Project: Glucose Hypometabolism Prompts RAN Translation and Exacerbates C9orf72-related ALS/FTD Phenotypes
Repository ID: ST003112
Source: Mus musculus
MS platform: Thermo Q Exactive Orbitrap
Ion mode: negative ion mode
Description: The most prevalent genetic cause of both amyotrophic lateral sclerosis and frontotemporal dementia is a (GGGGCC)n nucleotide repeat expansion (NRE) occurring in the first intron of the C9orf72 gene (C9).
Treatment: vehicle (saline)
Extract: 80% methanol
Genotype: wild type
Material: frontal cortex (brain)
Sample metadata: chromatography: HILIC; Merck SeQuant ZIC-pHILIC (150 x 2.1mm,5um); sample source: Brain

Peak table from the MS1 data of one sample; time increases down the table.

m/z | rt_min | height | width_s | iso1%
175.998 | 14.15 | 1.1e5 | 11 | -
312.008 | 14.15 | 2.1e4 | 31 | -
120.994 | 14.15 | 2.1e4 | 15 | -
122.025 | 14.17 | 1.8e5 | 29 | -
125.900 | 14.17 | 4.9e4 | 9 | -
214.996 | 14.17 | 1.8e4 | 12 | -
374.986 | 14.19 | 5.8e4 | 11 | -
329.028 | 14.19 | 2.7e4 | 13 | -
139.999 | 14.19 | 2.0e4 | 47 | -
505.061 | 14.19 | 1.8e4 | 16 | -
276.931 | 14.21 | 4.5e4 | 155 | -
555.026 | 14.21 | 3.2e4 | 19 | -
593.159 | 14.24 | 8.3e4 | 10 | 28
156.912 | 14.24 | 6.3e4 | 15 | -
412.551 | 14.24 | 2.4e4 | 15 | -
159.114 | 14.26 | 1.0e5 | 16 | -
195.906 | 14.26 | 3.1e4 | 94 | -
135.945 | 14.26 | 2.5e4 | 41 | -
139.040 | 14.26 | 2.2e4 | 303 | -
408.879 | 14.28 | 2.5e4 | 8 | -
229.046 | 14.30 | 1.7e5 | 10 | -
348.912 | 14.30 | 4.7e4 | 14 | -
387.045 | 14.30 | 3.1e4 | 12 | -
116.983 | 14.30 | 2.9e4 | 46 | -
206.031 | 14.30 | 2.3e4 | 41 | -
260.077 | 14.30 | 2.0e4 | 9 | -
149.945 | 14.30 | 1.9e4 | 113 | -
252.924 | 14.32 | 2.8e5 | 13 | -
471.065 | 14.32 | 2.0e5 | 10 | 16
234.914 | 14.32 | 1.3e5 | 13 | -
312.891 | 14.32 | 1.1e5 | 13 | -
330.902 | 14.32 | 1.1e5 | 12 | -
254.991 | 14.32 | 4.0e4 | 10 | -
253.924 | 14.32 | 3.6e4 | 10 | -
426.891 | 14.32 | 2.1e4 | 8 | -
306.005 | 14.34 | 8.5e4 | 10 | -
340.931 | 14.34 | 4.7e4 | 9 | -
519.994 | 14.34 | 1.9e4 | 9 | -
262.953 | 14.37 | 1.5e5 | 12 | -
366.927 | 14.37 | 8.4e4 | 16 | 19
